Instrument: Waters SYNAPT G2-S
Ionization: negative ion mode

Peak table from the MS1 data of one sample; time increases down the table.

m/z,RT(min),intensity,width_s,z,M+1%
367.214,7.39,2.3e2,6,-,-
283.060,7.40,3.5e3,4,-,-
309.133,7.40,1.2e3,11,1,20
353.123,7.40,1.1e3,11,-,-
193.086,7.40,1.0e3,6,-,-
314.052,7.40,5.8e2,9,-,-
383.026,7.40,4.3e2,7,-,-
533.231,7.40,3.2e2,8,-,-
393.152,7.40,3.1e2,9,-,-
370.167,7.40,3.1e2,13,-,-
251.093,7.40,3.0e2,19,-,-
218.996,7.40,2.8e2,41,-,-
447.238,7.42,7.8e2,4,1,39
588.210,7.42,4.7e2,16,-,-
535.052,7.42,4.6e2,27,-,-
313.061,7.42,4.0e2,29,-,-
362.980,7.42,2.8e2,6,-,-
327.217,7.42,2.3e2,15,-,-
1135.532,7.44,7.4e2,4,-,-
401.001,7.44,2.8e2,10,-,-
345.156,7.44,2.6e2,25,-,-
380.973,7.46,2.0e3,6,1,17
470.185,7.46,3.9e2,7,-,-
207.139,7.46,2.4e2,11,-,-
350.004,7.47,4.7e2,26,-,-
481.175,7.47,3.4e2,7,-,-
327.051,7.47,3.4e2,13,-,-
354.129,7.47,2.5e2,10,-,-
365.201,7.47,2.5e2,12,-,-
356.154,7.47,2.4e2,9,-,-
526.037,7.49,1.1e3,39,-,-
777.370,7.49,2.9e2,9,-,-
301.017,7.49,2.6e2,7,-,-
293.179,7.49,2.3e2,16,-,-
1037.531,7.51,2.0e3,6,1,76
364.996,7.51,1.1e3,11,-,-
285.039,7.51,9.2e2,11,-,-
1083.527,7.51,8.6e2,6,-,-
1083.548,7.51,7.5e2,6,-,-
525.246,7.51,7.4e2,6,-,-
277.144,7.51,6.2e2,7,-,-
309.209,7.51,4.6e2,11,-,-
409.185,7.51,4.0e2,9,-,-
319.117,7.51,3.9e2,12,-,-
527.026,7.51,3.0e2,10,-,-
254.958,7.51,2.7e2,28,-,-
382.016,7.51,2.3e2,9,-,-
363.180,7.54,3.0e3,17,1,31
284.032,7.54,1.5e3,10,-,-
361.164,7.54,6.8e2,6,-,-
400.995,7.54,4.0e2,12,-,-
283.024,7.54,2.4e2,13,-,-
207.994,7.54,2.4e2,24,-,-
311.222,7.55,4.0e3,6,1,19
207.069,7.55,1.2e3,10,-,-
290.142,7.55,1.0e3,11,-,-
403.176,7.55,8.4e2,7,-,-
349.038,7.55,7.8e2,7,-,-
351.180,7.57,2.1e3,6,1,18
395.205,7.57,5.9e2,23,-,-
277.107,7.57,4.6e2,4,-,-
335.185,7.57,4.0e2,9,-,-
361.202,7.57,3.8e2,9,-,-
383.207,7.57,2.9e2,18,-,-
329.107,7.57,2.9e2,10,-,-
403.191,7.57,2.2e2,10,-,-
183.102,7.59,1.2e3,8,-,-
547.015,7.59,6.5e2,30,-,-
422.982,7.59,3.5e2,30,-,-
184.104,7.59,3.1e2,7,-,-
921.486,7.60,6.3e2,3,1,50
270.051,7.60,4.6e2,5,-,-
349.165,7.62,2.0e3,16,1,27
199.996,7.62,1.3e3,82,-,-
954.441,7.62,5.6e2,5,-,-
527.033,7.62,4.5e2,6,-,-
391.189,7.62,2.5e2,11,-,-
486.089,7.62,2.4e2,37,-,-
313.110,7.64,6.0e2,7,-,-
249.083,7.64,2.6e2,8,-,-
358.131,7.64,2.5e2,9,-,-
309.206,7.66,1.0e3,5,-,-
309.170,7.66,5.8e2,7,-,-
588.215,7.66,4.7e2,8,-,-
243.196,7.66,4.5e2,6,-,-
309.101,7.67,1.1e3,13,1,12
343.211,7.67,1.0e3,8,-,-
365.195,7.67,9.6e2,6,1,18
227.074,7.67,2.3e2,7,-,-
535.254,7.69,1.6e3,5,-,-
342.138,7.69,3.4e2,17,-,-
343.048,7.69,2.8e2,8,-,-
200.499,7.69,2.8e2,9,-,-
223.170,7.72,6.6e2,7,-,-
955.444,7.72,2.8e2,36,-,-
218.996,7.72,2.2e2,40,-,-
301.157,7.75,1.3e3,8,-,-
263.165,7.75,1.2e3,3,-,-
313.061,7.75,3.9e2,24,-,-
500.223,7.75,2.8e2,5,-,-
